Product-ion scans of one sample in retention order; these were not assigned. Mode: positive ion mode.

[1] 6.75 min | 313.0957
[77.0390,28]
[81.0680,31]
[91.0543,46]
[103.0539,218]
[109.0630,34]
[119.0522,50]
[131.0496,1000]
[132.0533,127]
[165.0546,44]

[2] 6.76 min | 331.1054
[77.0393,22]
[79.0545,40]
[81.0689,90]
[91.0537,59]
[103.0540,133]
[109.0644,89]
[119.0490,55]
[123.0432,46]
[131.0490,1000]
[132.0519,115]
[137.0597,75]
[149.0622,20]
[165.0547,54]

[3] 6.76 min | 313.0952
[81.0708,32]
[91.0549,61]
[103.0536,188]
[104.0570,23]
[109.0656,35]
[119.0540,27]
[131.0493,1000]
[132.0516,110]
[137.0611,24]
[165.0556,42]

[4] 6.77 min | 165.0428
[65.0378,198]
[66.0480,92]
[77.0389,185]
[79.0539,386]
[81.0313,81]
[81.0686,151]
[91.0551,1000]
[94.0427,92]
[95.0472,75]
[97.0317,69]
[107.0482,53]
[108.0532,106]
[119.0475,93]
[121.0269,53]

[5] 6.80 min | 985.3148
[131.0498,527]
[147.0441,64]
[149.0632,57]
[165.0577,125]
[183.0615,73]
[184.0659,54]
[313.1080,1000]
[313.2506,57]
[314.1128,215]
[331.1178,954]
[332.1197,228]
[475.1556,118]
[493.1663,793]
[494.1700,309]
[494.3257,121]
[535.1902,52]
[805.2391,64]

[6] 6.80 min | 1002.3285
[131.0519,122]
[165.0564,103]
[183.0647,39]
[293.1215,44]
[313.1076,539]
[313.2204,40]
[313.2984,23]
[314.1100,125]
[315.1464,38]
[331.1175,1000]
[332.1168,156]
[333.1206,40]
[493.1748,210]
[494.1746,78]
[495.1760,27]
[510.1604,24]
[510.2017,42]

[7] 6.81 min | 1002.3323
[131.0507,80]
[165.0574,80]
[183.0612,31]
[313.1069,481]
[314.1150,72]
[331.1178,1000]
[332.1217,188]
[475.1495,33]
[493.1720,198]
[493.3239,25]
[494.1700,50]
[510.1913,39]

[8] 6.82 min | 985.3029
[115.0306,44]
[131.0508,383]
[132.0535,65]
[147.0432,123]
[165.0542,177]
[191.0332,45]
[285.0875,57]
[293.0971,58]
[295.1033,107]
[313.1084,1000]
[314.1065,116]
[331.1191,877]
[332.1193,271]
[463.9300,44]
[475.1692,79]
[476.1655,66]
[490.2275,51]
[493.1722,635]
[494.1640,288]
[494.2828,65]
[637.2827,47]
[805.2606,74]

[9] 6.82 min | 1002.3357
[131.0489,122]
[132.0453,21]
[165.0529,60]
[183.0669,49]
[313.1045,472]
[314.1068,141]
[331.1167,1000]
[332.1230,159]
[333.1205,38]
[333.2051,21]
[493.1701,221]
[494.1715,73]
[510.1934,61]
[511.1982,22]

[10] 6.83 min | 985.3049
[103.0560,43]
[109.0603,88]
[131.0496,353]
[132.0526,43]
[137.0620,64]
[165.0545,228]
[166.0573,47]
[183.0667,64]
[293.0996,43]
[313.1084,1000]
[314.1118,203]
[315.1103,75]
[331.1198,726]
[332.1180,226]
[493.1729,697]
[494.1696,252]
[495.1569,43]
[495.2811,47]

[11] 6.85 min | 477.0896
[119.0422,34]
[123.0414,38]
[127.0391,35]
[131.0482,216]
[132.0563,42]
[165.0557,42]
[286.0485,33]
[301.0704,1000]
[301.1657,52]
[302.0747,152]
[303.0743,58]
[326.2300,30]

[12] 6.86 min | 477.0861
[123.1170,40]
[131.0527,144]
[132.0522,48]
[149.0724,36]
[165.0568,52]
[301.0709,1000]
[302.0713,206]

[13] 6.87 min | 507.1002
[85.0333,71]
[131.0486,925]
[137.0584,50]
[149.0553,60]
[163.0419,70]
[165.0517,202]
[331.0856,1000]
[331.2926,72]
[332.0836,194]

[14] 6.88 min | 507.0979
[109.0657,35]
[119.0454,68]
[131.0495,573]
[152.0565,39]
[163.0375,35]
[165.0509,170]
[254.1069,44]
[329.0469,32]
[331.0821,1000]
[331.2198,35]
[332.0936,87]
[333.0834,67]
[347.0781,35]
[347.1374,44]

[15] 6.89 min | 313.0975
[81.0699,34]
[91.0545,54]
[103.0543,233]
[109.0653,23]
[119.0493,31]
[131.0491,1000]
[132.0514,106]
[165.0546,44]

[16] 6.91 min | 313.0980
[81.0688,32]
[91.0547,52]
[103.0549,193]
[109.0656,22]
[119.0485,45]
[131.0493,1000]
[132.0536,106]
[137.0599,20]
[165.0535,41]

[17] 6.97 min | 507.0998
[131.0497,107]
[163.0487,22]
[165.0538,23]
[169.1213,35]
[331.0798,1000]
[332.0844,242]

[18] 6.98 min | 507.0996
[123.1166,22]
[131.0473,101]
[151.1115,22]
[163.0364,30]
[169.1197,29]
[331.0812,1000]
[332.0854,194]
[333.0827,27]

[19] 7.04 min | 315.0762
[81.0680,66]
[91.0518,121]
[95.0448,61]
[103.0523,206]
[103.0835,53]
[104.0509,68]
[109.0647,47]
[131.0495,1000]
[132.0517,273]
[147.0411,48]
[147.0755,53]
[151.0754,59]
[165.0530,61]
[212.1137,53]
[217.1239,52]
[267.0211,54]
[282.0507,71]
[300.0689,63]

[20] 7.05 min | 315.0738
[103.0536,219]
[104.0564,50]
[119.0512,56]
[131.0490,1000]
[132.0529,122]
[135.1209,55]
[147.0433,105]
[165.0504,58]
[165.0931,42]
[166.0649,52]
[177.0552,42]
[197.0074,48]
[197.1315,42]
[243.1379,42]
[254.0961,42]
[282.0553,37]
[283.0536,42]
[300.1303,38]
[301.0651,43]

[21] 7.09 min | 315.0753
[69.0365,54]
[81.0694,61]
[91.0538,109]
[103.0548,139]
[109.0630,86]
[119.0621,60]
[131.0482,1000]
[132.0545,174]
[165.0565,63]
[180.0974,56]
[185.0530,59]
[197.0067,67]
[282.0602,129]
[283.0804,67]
[300.0604,59]

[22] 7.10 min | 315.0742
[71.0487,60]
[81.0682,83]
[91.0511,114]
[93.0733,69]
[103.0567,105]
[104.0675,60]
[131.0497,1000]
[132.0519,268]
[147.0419,78]
[149.0920,78]
[165.0514,72]
[169.1069,55]
[195.1284,73]
[215.0299,74]
[241.1551,61]
[282.0567,88]
[300.0675,78]

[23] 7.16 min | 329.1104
[69.0303,49]
[71.0095,46]
[79.0499,49]
[81.0363,62]
[81.0710,194]
[85.0294,115]
[91.0535,144]
[93.0711,366]
[94.0773,81]
[95.0473,48]
[95.0917,62]
[103.0534,77]
[107.0833,63]
[109.0618,80]
[109.1026,60]
[121.0648,716]
[121.1120,109]
[122.0760,65]
[123.1158,82]
[131.0487,1000]
[132.0528,69]
[137.0558,47]
[149.0596,645]
[150.0676,53]
[167.0696,775]
[168.0823,71]
[211.1353,46]
[241.1431,55]

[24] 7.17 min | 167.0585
[65.0387,147]
[67.0526,70]
[69.0426,88]
[77.0376,1000]
[78.0448,138]
[79.0530,152]
[81.0340,206]
[91.0546,990]
[92.0643,62]
[93.0693,757]
[95.0086,83]
[95.0491,95]
[103.0505,58]
[105.0454,204]
[105.0699,52]
[121.0626,116]

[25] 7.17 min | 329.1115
[67.0542,39]
[71.0488,34]
[77.0371,50]
[79.0525,36]
[81.0324,63]
[81.0686,101]
[85.0272,123]
[91.0549,101]
[93.0692,408]
[95.0474,83]
[97.0653,37]
[103.0547,81]
[109.0666,71]
[111.0811,36]
[114.0720,42]
[119.0548,40]
[121.0641,779]
[123.0836,37]
[127.0349,36]
[131.0487,769]
[132.0495,35]
[137.0583,103]
[149.0609,388]
[165.0566,55]
[167.0703,1000]
[167.1325,43]
[168.0781,98]
[169.1207,48]
[175.0782,36]

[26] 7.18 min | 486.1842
[91.0546,22]
[93.0693,59]
[121.0645,95]
[121.1013,57]
[139.0749,23]
[149.0603,247]
[150.0631,46]
[167.0710,1000]
[168.0747,108]

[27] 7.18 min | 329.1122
[69.0330,63]
[77.0364,91]
[79.0545,96]
[81.0712,126]
[85.0304,131]
[91.0553,88]
[93.0695,699]
[94.0699,62]
[95.0845,53]
[97.0273,37]
[99.0412,30]
[103.0545,58]
[109.0663,56]
[111.0443,34]
[111.0746,49]
[121.0646,952]
[122.0710,144]
[122.1259,33]
[123.1160,66]
[131.0500,512]
[132.0545,53]
[137.0642,37]
[139.0716,37]
[149.0595,672]
[150.0642,34]
[151.0779,40]
[165.0538,33]
[167.0710,1000]
[168.0749,141]

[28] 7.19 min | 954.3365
[137.0560,26]
[149.0601,90]
[163.0373,24]
[167.0706,650]
[271.0947,30]
[325.0850,42]
[329.1220,1000]
[330.1306,169]
[331.1236,24]
[395.2307,32]
[441.2228,24]
[486.1946,315]
[486.3360,38]
[487.1985,91]
[488.2171,22]

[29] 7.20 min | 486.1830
[95.0457,20]
[121.0648,61]
[139.0789,25]
[149.0605,353]
[150.0666,23]
[167.0703,1000]
[168.0734,114]
[169.0755,21]

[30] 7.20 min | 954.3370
[149.0634,45]
[167.0706,697]
[168.0786,49]
[271.0971,79]
[272.0993,33]
[325.0775,21]
[329.1248,1000]
[330.1252,146]
[469.1646,22]
[486.2045,269]
[487.2139,73]

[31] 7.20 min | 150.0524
[65.0366,81]
[77.0386,1000]
[78.0469,201]
[79.0537,58]
[81.0322,106]
[91.0529,847]
[92.0631,59]
[93.0698,180]
[103.0548,145]
[105.0449,146]
[121.0623,103]
[131.0498,180]
[134.0364,67]
[148.0383,48]

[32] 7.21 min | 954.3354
[167.0707,491]
[168.0720,68]
[271.0989,40]
[325.1032,31]
[329.1241,1000]
[330.1292,163]
[331.1345,23]
[470.2144,20]
[486.1956,266]
[487.2077,63]

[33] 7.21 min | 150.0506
[65.0373,48]
[77.0387,1000]
[78.0432,264]
[79.0546,79]
[81.0320,203]
[91.0530,712]
[92.0548,59]
[93.0685,176]
[94.0749,70]
[95.0263,52]
[95.0513,46]
[103.0534,138]
[105.0437,95]
[121.0646,183]
[131.0470,217]
[132.0468,59]
[133.0469,49]
[134.0402,116]

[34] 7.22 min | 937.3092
[149.0603,285]
[167.0701,998]
[168.0722,175]
[271.0969,120]
[272.1003,61]
[273.0961,45]
[311.1104,63]
[329.1209,1000]
[330.1267,123]
[470.1639,44]
[491.1807,43]
[492.1793,43]
[617.2462,41]
[618.2205,38]

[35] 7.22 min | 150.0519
[55.0147,76]
[65.0371,88]
[77.0395,1000]
[78.0426,211]
[79.0595,59]
[81.0319,149]
[91.0538,584]
[92.0556,124]
[93.0719,83]
[95.0110,55]
[95.0491,97]
[102.0453,57]
[103.0567,88]
[105.0444,116]
[121.0661,197]
[131.0476,170]
[134.0395,100]

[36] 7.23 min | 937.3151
[149.0596,284]
[167.0711,1000]
[168.0706,98]
[271.0978,90]
[272.0942,37]
[311.1171,39]
[325.0780,38]
[329.1251,800]
[330.1273,80]
[491.1512,57]
[491.2138,84]
[617.2199,60]

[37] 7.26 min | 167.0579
[65.0372,58]
[67.0510,109]
[77.0380,899]
[78.0432,188]
[79.0533,170]
[81.0331,137]
[83.0465,67]
[91.0543,1000]
[92.0559,103]
[93.0706,631]
[95.0176,46]
[95.0460,97]
[103.0543,109]
[105.0444,182]
[121.0631,239]
[123.0392,72]
[131.0506,63]

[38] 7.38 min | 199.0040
[63.0221,91]
[77.0386,720]
[78.0424,97]
[79.0532,1000]
[89.0402,319]
[90.0453,144]
[91.0552,89]
[95.0490,60]
[98.9992,185]
[105.0492,83]
[107.0482,539]
[108.0513,66]
[118.0426,787]
[119.0437,57]
[121.0475,50]
[125.0152,893]
[126.0164,61]
[127.0121,278]
[129.0130,62]
[134.0347,79]
[135.0507,99]
[141.0039,63]
[143.0306,57]
[145.0300,52]
[153.0103,93]
[156.9974,53]
[163.0411,74]
[169.1339,60]
[181.0033,97]

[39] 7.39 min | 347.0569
[103.0539,130]
[131.0491,1000]
[132.0520,110]
[163.0382,279]
[181.0068,124]
[182.0048,26]
[183.0013,32]

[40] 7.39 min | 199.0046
[53.0364,45]
[65.0387,51]
[77.0385,723]
[78.0416,58]
[79.0539,948]
[80.0590,60]
[89.0367,338]
[90.0475,53]
[91.0524,114]
[93.0349,58]
[95.0513,38]
[99.0004,63]
[100.9946,41]
[105.0428,163]
[107.0489,343]
[117.0334,46]
[118.0410,1000]
[121.0289,48]
[125.0153,818]
[126.0127,50]
[127.0112,189]
[128.9523,35]
[134.0365,37]
[135.0430,237]
[145.0294,39]
[152.0043,179]
[153.0087,146]
[154.0092,62]
[155.0023,61]
[156.9873,41]
[163.0399,83]
[181.0004,42]

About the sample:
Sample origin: Eremophila platythamnos
MS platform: micrOTOF-Q II
Setting: eremean
Phylogenetic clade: h
Material: leaf extract
Dataset: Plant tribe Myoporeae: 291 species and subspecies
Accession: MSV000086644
